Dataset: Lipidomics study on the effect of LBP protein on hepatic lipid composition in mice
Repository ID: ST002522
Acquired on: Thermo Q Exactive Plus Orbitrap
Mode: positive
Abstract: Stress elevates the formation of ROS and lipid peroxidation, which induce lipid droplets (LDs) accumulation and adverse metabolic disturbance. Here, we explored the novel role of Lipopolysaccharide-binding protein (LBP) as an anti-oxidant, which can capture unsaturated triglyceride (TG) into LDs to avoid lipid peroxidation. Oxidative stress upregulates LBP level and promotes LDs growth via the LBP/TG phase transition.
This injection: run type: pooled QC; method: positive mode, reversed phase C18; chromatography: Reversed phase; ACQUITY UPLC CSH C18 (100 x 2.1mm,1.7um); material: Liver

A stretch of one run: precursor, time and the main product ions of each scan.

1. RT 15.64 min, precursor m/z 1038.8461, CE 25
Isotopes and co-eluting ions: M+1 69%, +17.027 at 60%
88.076   2
88.112   100
301.235   1

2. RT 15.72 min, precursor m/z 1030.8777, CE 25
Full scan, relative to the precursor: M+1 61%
102.128   100

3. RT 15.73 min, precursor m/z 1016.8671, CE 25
88.076   2
88.112   100
102.128   9

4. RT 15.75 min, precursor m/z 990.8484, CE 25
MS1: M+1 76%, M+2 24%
88.076   2
88.112   100
102.128   2
599.503   1
601.517   3

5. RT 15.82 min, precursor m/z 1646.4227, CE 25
81.070   17
83.086   7
95.086   18
97.101   7
109.101   11
121.101   8
123.117   7
135.117   9
149.132   6
263.237   12
519.438   19
520.443   6
521.457   21
522.458   11
545.456   29
546.456   15
547.471   100
548.475   52
549.489   10
550.490   7
573.486   73
574.490   42
575.502   27
576.503   13
599.503   67
600.507   41
601.519   11
602.520   7

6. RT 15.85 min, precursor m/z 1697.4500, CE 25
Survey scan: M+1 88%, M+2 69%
81.070   12
83.086   5
95.086   12
97.101   3
107.086   3
109.101   8
121.101   6
123.117   6
135.117   5
137.132   4
149.132   4
163.148   3
175.147   3
237.221   4
245.226   4
261.221   4
263.236   10
337.273   6
545.456   8
547.471   34
549.487   9
571.471   28
573.486   100
575.503   29
599.503   85
601.519   10
827.716   3
853.729   6

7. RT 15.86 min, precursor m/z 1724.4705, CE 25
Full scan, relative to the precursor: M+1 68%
81.070   15
83.086   5
93.070   4
95.086   14
97.101   4
107.086   4
109.101   9
121.101   6
123.117   8
135.117   6
137.132   4
149.132   4
245.226   4
263.236   12
337.273   7
547.471   11
548.474   5
571.471   17
572.474   9
573.486   64
574.490   33
575.502   14
576.506   7
599.502   100
600.506   56
601.518   10
602.521   5
854.731   4

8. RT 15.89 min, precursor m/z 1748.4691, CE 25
81.070   21
83.086   9
93.070   8
95.086   22
109.101   13
121.101   10
123.117   10
133.101   7
135.117   7
263.237   11
293.225   7
311.238   7
523.471   40
524.474   18
549.487   35
550.489   15
573.487   23
574.490   11
575.502   17
576.504   8
595.472   10
597.488   7
599.502   100
600.506   49
601.518   11
621.486   10
623.502   16
624.505   9

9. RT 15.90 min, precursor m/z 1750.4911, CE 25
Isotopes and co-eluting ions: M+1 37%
81.070   12
83.086   4
93.070   4
95.086   13
109.101   8
121.101   6
123.117   6
135.117   5
149.132   4
163.148   4
245.226   4
261.221   5
263.236   10
337.273   6
571.471   7
572.475   4
573.487   28
574.490   14
575.502   16
576.505   9
597.487   17
598.491   9
599.502   100
600.506   55
601.518   11
602.521   6
879.742   5
880.746   5

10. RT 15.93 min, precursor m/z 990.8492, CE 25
88.076   2
88.112   100
89.116   9

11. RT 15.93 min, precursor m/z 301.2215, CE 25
113.562   100
114.826   83
229.362   88
236.410   91

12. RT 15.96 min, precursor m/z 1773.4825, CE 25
81.070   10
83.086   4
91.055   4
93.070   5
95.086   11
107.086   4
109.101   6
119.086   3
121.101   5
123.117   5
133.101   4
135.117   4
163.148   4
239.236   4
243.210   3
261.220   4
263.236   5
293.226   5
311.235   7
313.273   8
337.273   6
573.487   17
575.502   100
597.487   16
599.503   5
601.519   6
623.503   16
647.503   19

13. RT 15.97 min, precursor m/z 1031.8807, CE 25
102.128   100
103.131   10

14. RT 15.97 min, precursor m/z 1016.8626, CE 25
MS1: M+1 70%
88.076   2
88.112   100

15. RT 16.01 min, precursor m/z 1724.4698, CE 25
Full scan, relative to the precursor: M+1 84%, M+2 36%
81.070   17
83.086   7
93.070   10
95.086   18
107.086   7
109.101   10
121.101   12
123.117   7
135.117   8
149.132   7
163.148   15
177.163   6
243.210   17
261.221   20
263.237   9
313.273   18
337.273   14
571.472   9
573.487   54
574.490   27
575.502   100
576.506   50
597.487   57
598.491   32
599.502   18
600.506   9
601.519   13
602.521   7

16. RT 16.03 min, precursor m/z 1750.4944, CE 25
81.070   31
93.070   14
95.086   29
107.086   12
109.101   19
121.101   18
135.117   15
161.132   14
163.148   18
243.210   15
261.221   20
263.236   13
313.275   12
337.273   18
339.288   17
549.488   12
571.472   14
573.486   37
574.489   19
575.502   63
576.506   33
577.518   28
597.487   82
598.491   41
599.503   100
600.506   52
601.519   56
602.521   32

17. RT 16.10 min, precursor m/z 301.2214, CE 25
106.076   100
125.945   99
231.785   100

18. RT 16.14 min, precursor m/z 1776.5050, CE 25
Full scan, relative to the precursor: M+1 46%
81.070   14
83.086   5
91.055   7
93.070   6
95.086   16
105.070   5
109.101   9
119.086   8
121.101   7
123.117   6
131.085   5
133.101   8
135.117   5
189.164   5
203.179   22
263.236   6
269.226   15
287.236   17
313.273   19
337.273   16
575.502   100
576.506   50
577.517   5
599.503   22
600.506   10
601.519   7
623.502   25
624.506   13

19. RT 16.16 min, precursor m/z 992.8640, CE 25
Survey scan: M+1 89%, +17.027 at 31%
81.070   1
88.076   2
88.112   100
95.086   1
102.128   2
265.252   1
601.524   1
603.534   14

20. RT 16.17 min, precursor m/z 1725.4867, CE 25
81.070   19
95.086   23
109.101   14
121.101   12
203.179   16
263.237   10
269.226   13
287.236   13
313.274   17
337.273   14
339.289   15
547.471   25
548.475   12
549.487   34
550.490   16
573.487   31
574.490   14
575.502   100
576.505   50
577.518   38
578.522   21
597.488   10
599.503   16
601.518   41
602.522   22
603.534   10
623.503   28
624.506   17

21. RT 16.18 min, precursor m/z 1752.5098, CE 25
81.070   25
83.086   12
95.086   28
109.101   17
121.101   16
123.117   12
135.117   13
203.179   19
269.226   14
287.236   15
337.273   18
339.289   27
547.471   14
549.486   31
550.489   13
573.487   51
574.490   25
575.502   94
576.505   47
577.517   25
599.502   13
601.518   100
602.522   52
603.534   26
604.538   15
623.503   35
624.505   21
625.518   20

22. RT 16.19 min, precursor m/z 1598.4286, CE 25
81.070   14
95.086   20
97.102   10
109.101   19
123.117   10
135.118   9
239.237   13
263.238   12
265.250   9
301.224   24
495.440   45
496.440   14
521.457   82
522.462   34
523.470   95
524.475   55
547.470   100
548.473   52
549.485   59
550.488   17
551.501   18
570.414   9
573.494   15
575.502   99
576.510   61
577.512   37
578.516   17
1485.045   9

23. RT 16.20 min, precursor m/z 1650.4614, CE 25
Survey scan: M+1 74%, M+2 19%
81.070   13
83.086   7
95.086   15
97.101   4
109.101   9
121.101   5
123.117   7
135.117   4
137.132   4
211.204   5
237.222   4
239.236   7
245.227   5
263.236   12
313.272   4
521.453   4
523.472   41
524.474   19
547.471   73
548.475   35
549.486   65
550.490   34
573.486   58
574.490   32
575.502   100
576.505   57
601.519   17
602.520   9

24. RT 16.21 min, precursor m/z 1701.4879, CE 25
81.070   12
83.086   5
95.086   12
97.101   5
109.101   8
121.101   4
123.117   6
135.117   5
137.132   3
149.132   3
237.221   3
239.236   3
245.226   4
263.236   10
313.273   3
547.471   10
548.474   4
549.487   32
550.490   15
573.486   53
574.490   27
575.502   100
576.505   51
599.503   30
600.506   18
601.518   35
602.521   19
855.742   3

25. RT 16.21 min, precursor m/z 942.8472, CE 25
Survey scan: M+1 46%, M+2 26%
88.076   1
88.112   100
601.519   1

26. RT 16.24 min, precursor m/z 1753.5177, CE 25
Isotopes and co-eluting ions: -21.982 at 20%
81.070   10
83.086   4
93.070   2
95.086   11
97.101   3
107.086   3
109.101   7
121.101   4
123.117   5
133.101   2
135.117   4
137.132   3
149.132   3
161.132   2
163.148   3
245.226   4
261.221   2
263.236   12
265.252   3
319.263   3
337.273   4
339.288   3
573.487   5
575.502   75
599.502   94
601.518   100
855.743   4
881.758   6

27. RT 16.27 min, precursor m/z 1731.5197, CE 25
81.070   13
83.086   6
95.086   14
97.102   4
109.101   9
121.101   4
123.117   7
137.132   4
245.226   4
263.236   11
264.240   7
337.272   4
573.487   4
574.491   9
575.502   60
576.505   100
577.509   76
578.513   31
579.520   8
599.503   31
600.506   59
601.510   51
602.516   27
603.523   12
604.531   4
856.748   4
857.749   6
858.751   4

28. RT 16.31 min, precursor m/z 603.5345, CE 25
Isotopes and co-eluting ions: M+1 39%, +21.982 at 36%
79.055   3
81.070   16
82.074   1
83.086   12
85.102   2
93.070   4
95.086   19
96.089   1
97.101   10
107.086   4
109.101   12
111.081   1
111.117   6
121.101   11
123.117   5
125.133   1
135.117   10
137.132   2
139.112   1
149.132   5
150.876   1
151.148   2
153.127   2
163.148   2
165.164   2
247.242   4
265.252   12
603.532   100

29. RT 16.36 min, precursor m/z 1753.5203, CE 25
81.070   19
83.086   8
93.070   8
95.086   20
109.101   13
121.101   12
123.117   8
135.117   10
163.148   12
243.210   10
261.221   13
263.236   12
265.252   8
313.273   9
339.289   15
573.487   20
574.490   10
575.502   69
576.506   33
577.518   32
578.522   16
599.503   100
600.506   53
601.518   80
602.522   41
603.534   27
604.537   14
625.518   13

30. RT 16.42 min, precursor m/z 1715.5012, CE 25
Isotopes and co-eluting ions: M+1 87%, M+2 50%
81.070   12
83.086   6
93.070   4
95.086   13
97.101   5
109.101   9
121.101   6
123.117   7
135.117   5
239.236   5
245.226   4
263.236   10
313.274   7
337.275   5
537.486   8
549.491   4
551.504   8
561.488   24
563.503   31
573.486   22
575.502   100
577.517   24
587.503   26
589.517   14
599.503   54
601.518   40
603.533   7
625.518   8

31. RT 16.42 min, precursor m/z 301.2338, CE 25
87.737   38
90.229   43
104.853   40
215.522   41
226.637   100
253.395   37

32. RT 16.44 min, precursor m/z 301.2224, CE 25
90.590   30
143.199   31
278.705   31
301.222   100

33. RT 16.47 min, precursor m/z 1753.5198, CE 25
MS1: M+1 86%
81.071   11
83.087   7
91.056   5
95.086   14
97.101   5
105.070   5
109.101   8
119.085   7
121.101   7
123.117   6
131.085   5
133.101   8
135.117   5
203.179   25
239.236   8
265.251   5
269.225   19
287.236   22
313.273   27
339.288   13
551.502   49
573.486   8
575.502   32
577.517   100
599.502   58
601.519   10
603.534   6
625.518   28

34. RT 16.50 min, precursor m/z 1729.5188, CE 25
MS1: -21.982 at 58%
81.070   16
83.086   11
95.086   21
97.101   9
109.101   12
121.101   11
133.101   9
203.179   25
265.252   10
269.226   17
287.236   20
313.274   16
339.289   18
549.487   39
550.490   19
551.502   14
575.502   55
576.505   30
577.518   100
578.521   52
599.502   26
600.506   15
601.518   15
602.521   8
603.534   41
604.537   24
625.518   25
626.521   13

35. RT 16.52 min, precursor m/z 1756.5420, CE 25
81.070   20
83.086   12
95.086   24
109.101   16
121.101   13
123.117   12
133.101   11
203.179   27
269.226   19
287.236   21
337.273   14
339.289   16
341.304   16
549.487   34
550.490   15
575.502   75
576.506   37
577.518   76
578.521   40
599.503   15
601.519   32
602.521   18
603.534   100
604.538   53
623.503   17
625.518   23
626.521   12
627.534   17

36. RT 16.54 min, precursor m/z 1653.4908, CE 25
81.070   5
83.086   4
85.102   2
95.086   7
97.102   3
109.101   5
111.117   2
121.101   2
123.117   3
135.117   2
137.132   2
137.365   1
143.869   1
149.132   2
211.205   2
237.221   2
239.237   6
263.237   3
265.252   4
313.273   2
521.456   1
523.471   26
549.487   100
551.502   41
575.502   95
577.518   62
601.519   7
603.534   8

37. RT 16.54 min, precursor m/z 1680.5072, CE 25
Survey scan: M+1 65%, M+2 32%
81.070   7
83.086   5
85.102   3
95.086   9
97.101   3
109.101   6
121.101   3
123.117   4
135.116   2
137.132   3
149.132   2
239.236   5
263.236   5
265.252   4
313.273   3
523.472   4
549.487   33
550.490   15
551.502   32
552.505   15
575.502   100
576.505   56
577.518   37
578.522   19
601.519   17
602.521   10
603.533   6
604.534   3

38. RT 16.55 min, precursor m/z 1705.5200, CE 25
81.070   7
83.086   4
85.102   2
95.086   8
97.101   3
109.101   5
121.101   3
123.117   4
135.117   3
137.132   2
149.132   2
239.236   5
245.226   3
263.237   7
265.252   4
313.273   3
549.487   10
550.490   5
551.503   21
552.506   10
575.502   100
576.506   53
577.518   45
578.522   23
601.518   45
602.522   25
603.534   5
604.537   3

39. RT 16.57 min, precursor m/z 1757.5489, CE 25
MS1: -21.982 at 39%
81.070   8
83.086   5
93.070   2
95.086   9
97.101   4
109.101   6
111.117   2
121.101   4
123.117   3
135.117   4
137.132   2
149.132   2
151.148   2
163.148   2
239.236   2
245.226   3
247.242   2
263.236   6
265.252   8
339.288   4
575.502   30
576.506   15
577.518   27
578.521   13
601.518   100
602.521   53
603.533   34
604.537   19

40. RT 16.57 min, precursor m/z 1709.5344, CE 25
81.070   10
83.086   5
95.086   12
97.101   4
109.101   8
123.117   5
239.236   5
240.240   4
263.237   6
264.240   5
265.250   4
313.274   4
551.501   15
552.506   24
553.509   16
554.512   6
575.503   54
576.506   100
577.511   91
578.517   66
579.524   33
580.527   12
601.518   21
602.521   43
603.525   36
604.529   17
605.533   4
879.743   3

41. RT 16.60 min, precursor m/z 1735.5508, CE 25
81.070   15
83.086   9
95.086   18
97.101   7
109.101   11
121.101   5
123.117   7
135.117   5
137.132   4
149.132   4
239.236   6
263.236   10
264.240   6
265.251   8
266.255   5
552.504   5
575.502   47
576.505   85
577.512   100
578.519   90
579.524   55
580.528   19
601.518   48
602.521   94
603.525   83
604.531   44
605.538   16
606.543   4

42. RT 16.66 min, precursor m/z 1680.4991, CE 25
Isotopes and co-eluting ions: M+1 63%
81.070   6
83.086   4
85.102   2
95.086   7
97.101   3
109.101   5
121.101   2
123.117   3
135.116   2
137.132   2
239.236   6
245.225   2
263.236   5
265.253   2
313.273   4
523.471   3
549.487   18
550.490   9
551.502   38
552.506   19
575.502   100
576.505   55
577.518   21
578.521   11
601.518   12
602.522   7
603.532   3
604.540   1

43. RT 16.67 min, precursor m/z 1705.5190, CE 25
81.070   7
83.086   4
85.102   2
95.086   9
97.101   3
109.101   6
121.101   3
123.117   4
135.117   3
137.132   2
149.132   2
239.237   6
245.226   3
263.237   7
265.252   4
313.274   4
549.487   6
550.490   3
551.502   25
552.506   12
575.502   100
576.505   52
577.518   42
578.522   21
601.518   45
602.522   24
603.534   5
604.539   2

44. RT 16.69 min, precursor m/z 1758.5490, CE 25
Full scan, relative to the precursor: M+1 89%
81.070   10
83.086   6
95.086   12
97.102   5
109.101   9
121.101   6
123.117   5
135.117   5
149.132   4
163.148   4
263.236   9
265.252   8
313.273   4
339.289   5
551.502   4
575.503   45
576.506   23
577.518   40
578.522   20
599.503   10
600.506   6
601.518   100
602.522   55
603.534   45
604.537   23
605.549   7
627.535   8
628.537   5

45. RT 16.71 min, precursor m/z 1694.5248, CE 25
81.070   14
83.086   8
95.086   15
97.102   7
109.101   11
121.101   6
123.117   7
239.236   8
263.237   8
265.252   8
537.487   17
538.490   7
549.486   11
551.502   26
552.507   13
563.502   53
564.506   28
565.518   7
575.502   100
576.506   58
577.518   69
578.521   38
589.518   22
590.522   11
601.518   45
602.521   26
603.534   13
604.537   8

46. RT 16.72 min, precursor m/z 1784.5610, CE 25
81.070   19
83.086   10
95.086   22
97.101   9
109.101   15
121.101   12
123.117   9
135.117   11
265.252   13
313.274   9
315.267   12
339.289   14
575.502   39
576.506   20
577.518   83
578.521   41
599.502   16
600.507   9
601.518   100
602.522   53
603.534   63
604.537   33
605.550   9
627.534   40
628.537   22
629.549   10
653.550   31
654.553   19

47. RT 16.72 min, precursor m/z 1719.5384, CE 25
81.070   9
83.086   6
95.086   11
97.101   5
109.101   8
121.101   4
123.117   5
135.117   4
137.132   3
239.236   5
245.225   3
263.236   7
265.252   7
313.273   4
339.289   3
549.487   4
551.502   12
563.502   31
565.517   14
573.487   4
575.502   100
577.518   66
579.533   3
589.518   45
591.533   16
601.518   70
603.534   22
615.534   6

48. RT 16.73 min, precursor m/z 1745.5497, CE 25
81.070   15
83.086   8
95.086   17
97.101   7
109.101   11
121.101   7
123.117   8
135.116   6
263.236   12
265.252   9
339.289   7
563.502   8
565.518   8
575.502   73
576.506   33
577.518   51
578.521   28
589.518   47
590.522   25
591.534   36
592.537   18
601.518   100
602.521   52
603.534   31
604.537   17
615.534   19
616.538   11
627.533   6

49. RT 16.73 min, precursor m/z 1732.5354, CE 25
81.070   17
83.086   9
95.086   19
97.101   8
109.101   11
121.101   7
123.117   9
135.117   6
239.236   6
263.236   13
265.252   8
313.272   6
551.502   6
552.506   6
563.502   19
565.518   27
575.502   100
576.505   43
577.516   60
578.521   35
579.527   12
589.518   88
591.533   55
601.518   85
602.521   47
603.531   38
604.537   9
615.533   26

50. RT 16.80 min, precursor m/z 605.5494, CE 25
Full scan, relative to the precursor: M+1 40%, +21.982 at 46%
79.055   1
81.070   13
83.086   11
85.065   1
85.101   7
93.070   2
95.086   18
97.101   11
99.117   1
107.086   2
109.101   11
111.080   1
111.117   6
121.101   6
123.117   6
125.132   1
135.116   6
137.132   3
149.132   3
151.148   2
153.127   1
163.147   1
165.163   1
247.241   3
249.257   1
265.251   7
267.267   4
605.547   100

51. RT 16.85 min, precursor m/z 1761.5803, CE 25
81.070   4
83.086   3
95.086   5
97.101   3
109.101   3
111.117   2
121.101   3
123.117   2
135.116   3
137.132   1
149.132   2
150.876   1
151.147   1
239.236   1
247.241   2
265.252   9
266.255   2
339.288   3
575.502   2
576.505   1
577.517   43
578.521   21
601.518   1
603.533   100
604.536   54
605.548   2
629.549   3
630.553   1
